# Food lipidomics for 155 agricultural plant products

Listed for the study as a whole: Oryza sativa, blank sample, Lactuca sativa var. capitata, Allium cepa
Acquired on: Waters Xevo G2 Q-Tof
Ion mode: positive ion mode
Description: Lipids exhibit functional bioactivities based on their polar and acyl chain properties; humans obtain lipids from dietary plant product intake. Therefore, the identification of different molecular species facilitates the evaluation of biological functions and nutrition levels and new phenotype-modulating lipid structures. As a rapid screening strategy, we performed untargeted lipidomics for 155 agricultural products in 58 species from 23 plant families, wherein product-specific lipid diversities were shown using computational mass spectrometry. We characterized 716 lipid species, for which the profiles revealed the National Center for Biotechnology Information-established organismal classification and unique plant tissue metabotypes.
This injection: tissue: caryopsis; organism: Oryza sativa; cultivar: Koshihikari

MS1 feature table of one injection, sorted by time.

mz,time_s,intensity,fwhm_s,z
271.191,74,6.1e2,3,-
243.122,74,9.5e2,2,-
247.232,75,7.9e2,1,-
127.078,75,7.6e2,4,-
151.101,75,6.9e2,4,-
181.124,75,6.8e2,7,-
274.168,75,9.5e2,8,-
281.248,75,8.8e2,3,-
300.260,75,8.7e2,2,-
197.149,75,8.5e2,2,-
293.199,75,6.9e2,2,-
239.159,75,6.3e2,4,-
211.101,75,1.2e3,3,-
225.114,75,1.1e3,9,-
246.170,75,1.0e3,4,-
241.149,75,8.3e2,2,-
200.203,76,1.2e3,2,-
209.118,76,9.3e2,5,-
269.134,76,9.1e2,2,-
255.120,76,7.5e2,6,-
146.986,76,7.3e2,2,-
215.129,76,6.1e2,6,-
139.073,76,1.4e3,2,-
317.286,76,8.5e2,2,-
163.133,76,7.0e2,2,-
111.081,76,6.7e2,4,-
146.982,76,1.2e3,12,-
139.052,76,8.6e2,5,-
302.200,76,8.4e2,1,-
255.193,76,7.8e2,3,-
195.118,76,6.0e2,2,-
227.198,77,1.3e3,2,-
209.115,77,1.0e3,7,-
139.113,77,7.5e2,2,-
246.165,77,7.4e2,4,-
245.138,77,7.2e2,3,-
251.170,77,7.0e2,2,-
293.209,77,6.7e2,2,-
285.167,77,6.3e2,6,-
270.249,77,6.1e2,2,-
259.195,77,1.2e3,6,-
129.056,77,7.1e2,1,-
211.097,77,9.9e2,22,-
223.134,77,7.5e2,7,-
204.127,77,6.8e2,4,-
299.255,78,1.3e3,5,-
171.100,78,1.0e3,6,-
268.181,78,6.3e2,1,-
139.077,78,9.3e2,4,-
171.108,78,8.0e2,4,-
241.107,78,7.6e2,2,-
269.142,78,6.6e2,1,-
339.251,78,1.3e3,7,-
213.152,78,9.8e2,3,-
197.125,78,8.0e2,5,-
246.175,78,7.4e2,7,-
270.254,78,7.1e2,3,-
227.203,78,6.4e2,8,-
185.119,79,1.1e3,27,-
195.140,79,1.1e3,11,-
265.144,79,7.2e2,8,-
302.157,79,7.2e2,4,-
304.182,79,6.1e2,5,-
209.123,79,1.1e3,9,-
301.141,79,8.9e2,8,-
185.082,79,7.9e2,11,-
260.152,81,1.6e3,11,-
119.090,81,1.0e3,15,-
269.180,81,9.6e2,8,-
129.105,81,9.0e2,10,-
101.064,81,8.5e2,4,-
339.259,81,7.8e2,5,-
179.109,81,7.2e2,9,-
283.157,81,7.0e2,7,-
167.108,82,1.1e3,10,-
197.156,82,8.9e2,11,-
150.022,82,8.7e2,2,-
267.231,82,6.6e2,3,-
199.099,82,6.6e2,13,-
255.234,82,6.1e2,10,-
490.290,82,1.3e3,4,-
215.164,82,9.6e2,5,-
215.125,82,8.1e2,5,-
147.939,82,8.0e2,5,-
239.133,82,7.9e2,6,-
243.120,82,7.7e2,6,-
299.259,83,8.1e2,3,-
267.146,83,7.1e2,6,-
190.955,83,1.1e3,4,-
195.105,83,9.4e2,6,-
223.135,83,8.7e2,7,-
213.149,83,8.4e2,6,-
193.122,83,6.5e2,6,-
255.199,84,8.1e2,13,-
274.164,84,6.9e2,7,-
251.163,84,6.9e2,7,-
353.269,85,1.4e3,6,-
304.173,85,8.9e2,8,-
403.235,85,7.9e2,6,-
309.200,85,6.4e2,7,-
211.091,85,6.0e2,6,-
239.126,85,1.5e3,4,-
253.147,85,1.3e3,6,-
182.193,85,7.7e2,3,-
265.141,85,7.5e2,5,-
269.141,85,6.1e2,4,-
426.257,86,1.2e3,4,-
260.149,86,1.1e3,17,-
137.098,86,9.7e2,11,-
229.147,86,1.4e3,8,-
157.089,86,1.2e3,6,-
267.152,86,8.6e2,2,-
388.307,86,7.4e2,1,-
304.179,86,6.3e2,20,-
123.082,87,1.4e3,36,-
209.119,87,1.2e3,45,-
255.162,87,1.2e3,13,-
188.961,87,1.1e3,5,-
253.176,87,9.1e2,2,-
371.277,87,6.5e2,6,-
476.273,87,7.2e2,4,-
269.178,87,9.8e2,4,-
295.158,87,9.7e2,4,-
155.109,87,9.4e2,3,-
130.161,87,7.3e2,7,-
187.102,87,6.6e2,6,-
171.150,88,1.5e3,19,-
311.290,88,1.4e3,10,-
201.114,88,1.1e3,75,-
139.050,89,1.1e3,32,-
251.192,89,9.5e2,6,-
227.205,89,9.2e2,5,-
247.226,89,8.1e2,9,-
297.244,89,7.1e2,7,-
225.118,89,6.9e2,3,-
179.143,90,1.2e3,5,-
333.181,90,8.3e2,7,-
194.120,90,7.3e2,8,-
241.145,90,6.6e2,15,-
243.126,90,6.2e2,7,-
243.215,90,6.0e2,6,-
335.200,91,1.5e3,6,-
280.163,91,1.3e3,17,-
141.093,91,1.1e3,34,-
288.180,91,9.6e2,7,-
169.126,91,8.9e2,11,-
237.184,91,7.0e2,5,-
197.117,92,9.2e2,13,-
251.164,92,6.9e2,10,-
269.173,92,6.5e2,7,-
213.110,93,1.4e3,12,-
244.153,93,9.5e2,6,-
271.152,93,8.6e2,11,-
165.093,93,6.5e2,58,-
225.149,94,9.7e2,17,-
487.291,94,8.2e2,6,-
251.127,94,7.7e2,7,-
223.131,94,7.4e2,6,-
109.068,94,6.7e2,4,-
199.169,94,6.6e2,9,-
283.156,94,6.0e2,13,-
155.106,95,1.8e3,12,-
225.112,95,9.8e2,6,-
271.226,95,7.4e2,6,-
246.132,95,6.9e2,7,-
321.234,96,1.0e3,6,-
115.076,96,9.0e2,11,-
253.144,97,1.0e3,7,-
318.196,97,9.0e2,4,-
187.098,97,8.0e2,43,-
179.109,97,7.8e2,13,-
183.141,97,6.8e2,10,-
182.190,97,6.0e2,13,-
170.129,97,1.6e3,14,-
482.324,97,1.1e3,7,-
153.093,97,9.6e2,24,-
267.120,97,8.9e2,14,-
197.153,97,7.4e2,12,-
293.208,97,7.3e2,3,-
228.157,97,6.6e2,5,-
185.083,97,6.6e2,10,-
129.104,97,6.5e2,21,-
311.180,97,6.3e2,7,-
149.932,98,1.6e3,36,-
255.127,98,6.7e2,7,-
127.077,98,6.0e2,18,-
111.081,99,9.1e2,14,-
114.091,99,8.3e2,4,-
188.959,99,1.2e3,35,-
237.150,99,9.2e2,6,-
218.137,99,7.5e2,5,-
227.200,100,1.2e3,10,-
170.133,100,7.2e2,5,-
104.110,100,6.2e2,3,-
185.116,100,9.1e2,18,-
355.283,100,7.8e2,6,-
570.442,100,7.5e2,3,-
115.080,100,6.2e2,3,-
610.231,101,9.7e2,4,-
295.189,101,8.6e2,3,-
609.232,101,7.9e2,4,-
193.125,101,7.5e2,24,-
640.298,101,7.4e2,6,-
243.121,101,6.6e2,17,-
211.136,102,1.7e3,11,-
311.295,102,1.4e3,6,-
255.159,102,1.2e3,48,-
267.158,102,8.5e2,12,-
199.098,102,8.1e2,15,-
199.173,102,7.7e2,11,-
187.131,102,7.2e2,7,-
260.151,103,1.2e3,16,-
255.160,103,9.5e2,5,-
269.175,103,7.4e2,4,-
169.120,103,6.9e2,9,-
170.126,104,1.4e3,5,-
225.113,104,8.7e2,14,-
127.074,104,6.0e2,14,-
213.115,105,1.5e3,14,-
199.163,105,7.8e2,9,-
241.147,107,9.4e2,11,-
237.149,107,9.2e2,17,-
246.164,107,7.5e2,10,-
271.149,107,7.3e2,11,-
215.133,107,6.9e2,14,-
261.229,107,6.4e2,8,-
205.086,108,1.5e3,22,-
171.146,108,1.0e3,10,-
231.158,108,9.8e2,7,-
301.220,110,8.7e2,17,-
223.135,110,6.2e2,20,-
271.158,111,1.4e3,11,-
229.139,111,1.1e3,13,-
570.450,111,6.8e2,8,-
229.144,112,1.4e3,38,-
255.163,112,1.2e3,9,-
257.137,112,8.6e2,9,-
227.204,112,7.1e2,5,-
269.138,113,1.0e3,17,-
616.282,113,7.3e2,10,-
313.271,113,7.1e2,13,-
309.278,113,8.1e2,10,-
523.299,113,7.1e2,5,-
171.152,116,1.1e3,7,-
239.124,116,9.5e2,11,-
949.622,117,1.1e3,3,-
193.121,117,7.8e2,6,-
153.092,117,7.6e2,20,-
244.152,117,7.1e2,8,-
255.201,117,7.0e2,13,-
199.095,117,6.3e2,6,-
304.173,118,8.2e2,23,-
223.132,118,7.7e2,6,-
195.108,118,6.4e2,7,-
139.077,118,6.4e2,20,-
262.162,119,1.1e3,6,-
319.283,119,1.0e3,4,-
237.182,119,9.6e2,15,-
253.176,119,9.1e2,7,-
157.089,119,8.8e2,8,-
225.150,119,6.7e2,16,-
703.386,120,1.6e3,4,-
336.317,120,1.2e3,6,-
280.161,120,7.3e2,15,-
211.097,120,6.7e2,17,-
325.233,121,1.4e3,5,-
244.156,121,9.9e2,24,-
119.091,121,8.1e2,11,-
225.114,122,8.5e2,6,-
241.140,122,8.2e2,8,-
261.228,122,7.0e2,5,-
283.265,122,6.2e2,4,-
269.173,122,1.0e3,7,-
269.141,122,7.2e2,13,-
111.082,122,7.0e2,8,-
185.083,122,6.6e2,19,-
275.259,123,1.4e3,10,-
171.150,123,1.1e3,11,-
318.188,123,1.1e3,5,-
603.326,123,9.6e2,3,-
199.169,123,9.0e2,16,-
234.136,123,6.9e2,5,-
167.107,124,1.2e3,9,-
598.382,124,1.1e3,5,-
245.139,124,8.1e2,22,-
481.307,124,7.7e2,8,-
570.461,124,7.4e2,10,-
255.123,124,6.8e2,39,-
155.108,124,1.7e3,17,-
337.213,124,1.6e3,7,-
342.304,124,9.2e2,4,-
129.102,124,9.1e2,36,-
157.122,124,9.0e2,5,-
225.193,124,8.2e2,9,-
438.377,124,7.0e2,11,-
171.135,124,6.5e2,6,-
245.223,125,1.8e3,3,-
330.300,125,1.6e3,6,-
173.119,125,1.3e3,5,-
197.155,125,1.2e3,4,-
211.168,125,8.2e2,6,-
340.283,125,7.6e2,5,-
243.119,125,7.3e2,8,-
169.128,125,7.0e2,15,-
215.126,125,6.5e2,18,-
195.102,127,7.7e2,21,-
169.121,127,6.1e2,10,-
280.167,128,6.9e2,13,-
346.272,129,1.6e3,6,-
188.959,129,1.3e3,11,-
183.139,129,7.2e2,8,-
212.137,129,6.3e2,7,-
255.231,129,1.3e3,6,-
569.364,130,1.1e3,4,-
137.099,130,8.9e2,11,-
193.125,130,8.2e2,10,-
239.203,130,6.2e2,7,-
127.078,131,6.2e2,25,-
520.344,131,6.0e2,7,-
179.070,132,6.9e2,5,-
353.318,132,1.6e3,5,-
157.087,132,1.3e3,22,-
346.280,132,6.1e2,4,-
101.060,132,6.0e2,13,-
205.089,133,1.1e3,11,-
269.169,133,8.2e2,5,-
125.061,133,8.2e2,6,-
283.264,133,8.0e2,2,-
153.090,133,6.6e2,7,-
253.145,134,1.0e3,4,-
225.109,134,8.0e2,12,-
195.139,134,6.2e2,7,-
187.099,134,6.2e2,3,-
188.958,134,1.5e3,15,-
353.341,134,7.6e2,4,-
129.104,135,8.1e2,5,-
405.264,135,7.9e2,7,-
114.091,135,6.8e2,3,-
568.393,135,1.5e3,3,-
139.051,135,8.9e2,7,-
536.377,136,1.4e3,8,-
139.049,136,1.1e3,19,-
195.129,136,9.0e2,8,-
119.088,136,6.4e2,9,-
541.334,136,1.8e3,3,-
197.119,137,1.1e3,24,-
274.163,137,9.4e2,3,-
241.144,137,9.2e2,7,-
287.142,137,8.8e2,5,-
496.325,137,8.2e2,4,-
167.109,137,7.1e2,4,-
179.106,138,1.0e3,13,-
353.349,138,8.9e2,5,-
283.268,138,6.1e2,5,-
205.083,139,1.5e3,3,-
288.183,139,1.3e3,12,-
164.957,139,8.5e2,6,-
239.129,139,8.5e2,13,-
265.144,139,7.3e2,7,-
731.554,139,1.0e3,6,1
361.284,139,9.3e2,7,-
123.115,139,6.8e2,5,-
255.232,139,6.3e2,8,-
179.073,139,6.3e2,7,-
715.571,141,1.4e3,4,-
237.183,141,7.9e2,5,-
288.176,141,7.6e2,6,-
262.163,142,6.1e2,7,-
205.088,143,1.2e3,13,-
193.125,143,7.0e2,13,-
580.388,144,7.3e2,3,-
137.095,144,6.1e2,17,-
228.133,145,9.0e2,4,-
253.143,145,1.3e3,8,-
271.275,145,6.8e2,2,-
253.183,145,6.7e2,6,-
218.144,145,6.0e2,3,-
267.149,146,9.5e2,6,-
111.080,146,9.3e2,5,-
197.116,146,8.6e2,11,-
213.150,146,8.4e2,15,-
546.353,146,8.1e2,4,-
121.123,146,8.1e2,8,-
283.266,146,9.2e2,5,-
199.097,146,8.5e2,7,-
318.190,146,8.3e2,5,-
199.170,146,6.8e2,8,-
243.121,146,6.7e2,14,-
296.258,147,1.8e3,2,-
269.246,147,1.4e3,12,-
391.288,147,1.2e3,12,-
171.104,147,9.3e2,5,-
269.141,147,7.1e2,4,-
171.101,147,1.8e3,6,-
353.342,147,1.5e3,4,-
385.129,147,1.2e3,3,-
253.179,147,1.1e3,5,-
171.146,147,1.1e3,4,-
185.114,147,1.1e3,5,-
244.157,147,9.3e2,2,-
